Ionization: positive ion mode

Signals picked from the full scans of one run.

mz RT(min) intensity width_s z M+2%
432.197 13.33 8.3e1 18 - -
117.961 13.33 6.9e1 40 - -
629.443 13.33 6.7e1 8 - -
707.302 13.34 4.7e1 3 - -
223.986 13.34 3.3e1 13 - -
691.280 13.35 5.2e1 6 - -
707.286 13.35 4.8e1 5 - -
618.424 13.35 3.5e1 11 - -
433.195 13.36 5.0e1 9 - -
631.407 13.36 3.5e1 5 - -
149.934 13.37 8.0e1 4 - -
383.252 13.37 4.3e1 7 - -
432.201 13.38 7.5e1 8 - -
547.361 13.38 6.3e1 4 - -
675.290 13.38 4.8e1 9 - -
723.288 13.38 3.6e1 16 - -
182.962 13.39 1.0e2 88 - -
842.534 13.39 5.2e1 4 - -
245.882 13.39 4.9e1 4 - -
442.219 13.39 3.7e1 5 - -
672.278 13.39 1.0e2 19 - -
670.282 13.39 4.9e1 6 - -
843.521 13.39 3.3e1 4 - -
138.977 13.40 1.0e2 5 - -
659.294 13.40 5.9e1 13 - -
140.994 13.41 9.3e1 5 - -
245.881 13.41 6.7e1 37 - -
669.280 13.41 6.5e1 7 - -
704.286 13.41 5.7e1 4 - -
675.278 13.41 4.3e1 6 - -
542.388 13.42 6.0e1 4 - -
707.302 13.42 3.5e1 4 - -
448.208 13.43 1.1e2 7 2 -
111.520 13.43 6.3e1 32 - -
141.983 13.43 3.6e1 3 - -
627.433 13.44 1.2e2 6 1 -
448.211 13.44 1.2e2 19 2 -
613.408 13.44 1.0e2 20 1 -
645.435 13.44 7.6e1 10 - -
686.284 13.44 5.3e1 14 - -
691.292 13.44 4.9e1 5 - -
597.403 13.45 5.7e1 20 - -
712.294 13.45 4.0e1 19 - -
674.290 13.45 1.1e2 12 - -
706.285 13.45 4.8e1 12 - -
449.714 13.45 3.6e1 13 - -
472.211 13.46 4.9e1 3 - -
573.395 13.46 4.2e1 12 - -
865.502 13.46 3.4e1 5 - -
618.417 13.47 4.3e1 4 - -
543.387 13.48 4.4e1 5 - -
605.281 13.48 4.0e1 7 - -
703.444 13.48 3.9e1 5 - -
635.428 13.48 3.5e1 5 - -
906.478 13.48 3.5e1 8 - -
653.280 13.49 1.0e2 23 - -
654.277 13.49 7.3e1 39 - -
900.527 13.49 3.5e1 11 - -
905.486 13.50 6.6e1 20 - -
706.280 13.50 4.7e1 12 - -
649.415 13.50 4.6e1 12 - -
670.292 13.50 6.1e1 7 - -
628.440 13.50 5.2e1 12 - -
707.282 13.50 4.1e1 12 - -
685.276 13.51 6.5e1 10 - -
393.277 13.51 5.2e1 8 - -
720.296 13.51 3.3e1 5 - -
147.934 13.52 8.8e1 27 - -
601.424 13.52 6.2e1 8 - -
622.270 13.52 5.5e1 14 - -
317.211 13.52 3.4e1 5 - -
705.280 13.53 1.0e2 21 - -
785.325 13.53 5.3e1 6 - -
101.966 13.53 4.8e1 35 - -
742.329 13.53 4.2e1 7 - -
471.206 13.54 1.2e2 13 - -
816.912 13.54 6.2e1 14 2 -
719.291 13.54 5.5e1 10 - -
283.062 13.54 4.4e1 7 - -
711.450 13.54 4.1e1 4 - -
795.355 13.55 1.2e2 18 1 -
897.274 13.55 5.7e1 14 - -
659.276 13.55 5.5e1 9 - -
725.455 13.55 5.3e1 12 - -
595.402 13.55 4.8e1 8 - -
307.225 13.55 4.6e1 4 - -
670.279 13.55 4.3e1 4 - -
699.435 13.55 4.0e1 4 - -
865.485 13.55 3.8e1 8 - -
796.511 13.55 3.2e1 9 - -
749.338 13.56 7.9e1 19 - -
721.873 13.56 7.6e1 10 2 -
487.311 13.56 6.2e1 16 1 -
816.420 13.56 6.2e1 4 - -
896.277 13.56 4.3e1 9 - -
281.065 13.56 1.1e2 10 - -
703.293 13.56 9.9e1 11 1 -
376.665 13.56 6.9e1 17 2 -
631.393 13.56 5.2e1 11 - -
281.174 13.56 5.0e1 12 - -
